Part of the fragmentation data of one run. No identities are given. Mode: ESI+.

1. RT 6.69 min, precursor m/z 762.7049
```text
86.0975 27
124.9996 65
184.0728 1000
185.0757 587
186.0774 329
497.3404 26
498.3448 21
760.1405 165
```

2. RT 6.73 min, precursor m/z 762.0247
```text
86.0991 34
125.0013 85
184.0745 1000
185.0773 351
186.0784 27
497.3426 20
759.1406 85
```

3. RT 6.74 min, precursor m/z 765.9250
```text
184.0743 644
185.0770 221
186.0793 217
187.0812 58
188.0850 36
387.2835 26
577.5146 62
578.5250 33
579.5328 175
580.5374 1000
581.5433 25
625.5203 252
706.4766 23
744.5816 25
760.5829 69
761.5951 169
762.5861 46
763.1250 23
763.1573 27
```

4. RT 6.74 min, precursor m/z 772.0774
```text
125.0014 30
184.0752 1000
185.0781 131
504.3475 27
599.4983 33
600.4992 24
723.4934 43
724.5008 37
760.5817 366
761.5909 272
762.5901 46
763.5918 33
766.5742 28
772.0704 134
```

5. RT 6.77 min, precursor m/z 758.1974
```text
184.0742 1000
185.0766 40
```

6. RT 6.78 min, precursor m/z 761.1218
```text
86.0985 30
125.0007 62
184.0739 1000
185.0766 104
758.1353 34
759.1429 29
```

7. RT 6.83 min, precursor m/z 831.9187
```text
184.0737 555
185.0759 40
649.5107 78
772.5549 22
773.5068 81
786.5866 23
810.5958 1000
811.5989 961
812.6030 175
```

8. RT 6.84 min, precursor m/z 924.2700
```text
184.0708 22
223.0623 12
267.0005 54
281.0495 139
297.0785 24
299.0595 24
341.0247 88
355.0688 318
371.1029 236
429.0844 255
445.1219 185
503.1044 39
519.1290 37
519.1377 40
837.5787 41
837.6135 30
889.2253 209
924.2656 1000
```

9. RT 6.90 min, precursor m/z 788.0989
```text
86.0980 38
125.0003 92
184.0732 1000
185.0759 361
186.0777 43
525.3721 23
785.0717 73
```

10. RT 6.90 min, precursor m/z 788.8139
```text
86.0981 32
124.9999 73
184.0730 1000
185.0757 592
186.0774 348
525.3693 31
526.3766 29
605.5372 21
786.0717 197
```

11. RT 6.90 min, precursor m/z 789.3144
```text
124.9993 33
184.0733 1000
185.0763 410
186.0779 262
187.0809 30
774.5966 37
786.5962 53
787.0677 39
```

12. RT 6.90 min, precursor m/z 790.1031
```text
124.9994 41
184.0732 1000
185.0762 375
186.0774 280
187.0812 43
775.6042 28
776.6016 23
786.5977 55
787.0815 22
787.6002 53
788.6024 37
```

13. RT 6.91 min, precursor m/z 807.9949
```text
184.0733 447
185.0768 54
786.5970 933
787.6005 1000
788.6046 275
```

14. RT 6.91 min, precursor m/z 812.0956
```text
125.0000 50
184.0735 1000
185.0764 215
186.0782 23
808.9927 34
```

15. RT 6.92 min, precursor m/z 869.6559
```text
184.0739 114
185.0736 26
809.5732 44
810.6046 126
811.6008 1000
869.6621 198
```

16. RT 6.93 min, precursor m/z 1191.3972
```text
184.0729 67
786.5984 1000
787.6005 191
808.5777 33
809.5799 35
810.5975 507
811.5971 84
1191.3817 45
```

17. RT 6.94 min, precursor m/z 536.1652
```text
73.0482 22
147.0656 106
149.0438 74
207.0313 21
221.0835 78
223.0625 33
265.0185 40
281.0508 1000
299.0612 201
326.9651 182
341.0174 129
344.9769 24
359.0266 21
415.0359 327
503.1072 448
519.1374 349
536.1652 984
```

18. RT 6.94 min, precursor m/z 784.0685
```text
124.9996 25
184.0724 1000
185.0758 64
761.5895 38
765.6324 21
```

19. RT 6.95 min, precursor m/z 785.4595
```text
184.0732 1000
185.0761 95
768.5694 25
```

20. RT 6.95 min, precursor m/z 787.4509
```text
86.0978 34
125.0001 81
184.0732 1000
184.8496 27
184.9620 71
185.0756 393
503.3300 21
524.3700 34
525.3718 52
604.5358 28
785.0746 268
```

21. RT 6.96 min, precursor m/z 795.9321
```text
184.0731 319
185.0759 41
786.5977 898
787.6003 1000
788.6039 250
```

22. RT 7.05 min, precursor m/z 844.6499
```text
184.0715 152
786.5984 1000
```

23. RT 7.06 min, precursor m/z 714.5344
```text
163.1498 13
280.3019 25
293.2792 46
298.3119 10
337.2747 463
367.3453 11
378.2742 225
441.3146 21
460.2853 93
551.5052 34
573.5255 130
573.5574 9
714.5417 1000
```

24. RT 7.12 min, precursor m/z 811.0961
```text
125.0002 37
184.0731 1000
185.0762 37
786.5919 33
808.0090 25
808.5771 33
809.5856 32
811.0920 69
```

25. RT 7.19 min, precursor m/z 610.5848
```text
59.0622 173
59.0872 8
264.2734 41
311.2562 27
312.2581 41
313.2604 6
313.2729 8
337.2581 32
338.2806 16
339.2789 30
355.0710 35
534.5149 23
573.4961 11
575.4880 102
575.5073 72
593.4949 32
608.6146 22
610.5894 1000
```

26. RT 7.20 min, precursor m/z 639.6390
```text
88.1124 496
264.2658 228
272.2079 39
280.1153 59
454.1238 75
510.1786 344
516.5173 53
534.5242 68
534.5517 122
552.5287 110
566.3389 237
622.3088 688
622.3902 281
622.4135 234
639.6390 1000
```

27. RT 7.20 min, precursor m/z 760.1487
```text
86.0972 24
124.9997 38
184.0731 1000
185.0753 31
741.6249 30
```

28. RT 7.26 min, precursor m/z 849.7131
```text
184.0730 312
185.0757 37
762.6004 1000
790.5433 50
791.6272 193
```

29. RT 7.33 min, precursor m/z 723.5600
```text
580.5369 255
581.5388 212
582.5424 1000
723.5600 755
```

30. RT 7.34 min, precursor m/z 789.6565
```text
86.0975 23
124.9998 55
184.0730 1000
185.0759 385
525.3722 26
787.0809 160
```

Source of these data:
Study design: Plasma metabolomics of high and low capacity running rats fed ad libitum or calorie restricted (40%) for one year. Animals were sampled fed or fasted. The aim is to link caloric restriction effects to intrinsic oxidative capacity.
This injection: run type: pooled QC; method: reversed phase LC-QTOF
Data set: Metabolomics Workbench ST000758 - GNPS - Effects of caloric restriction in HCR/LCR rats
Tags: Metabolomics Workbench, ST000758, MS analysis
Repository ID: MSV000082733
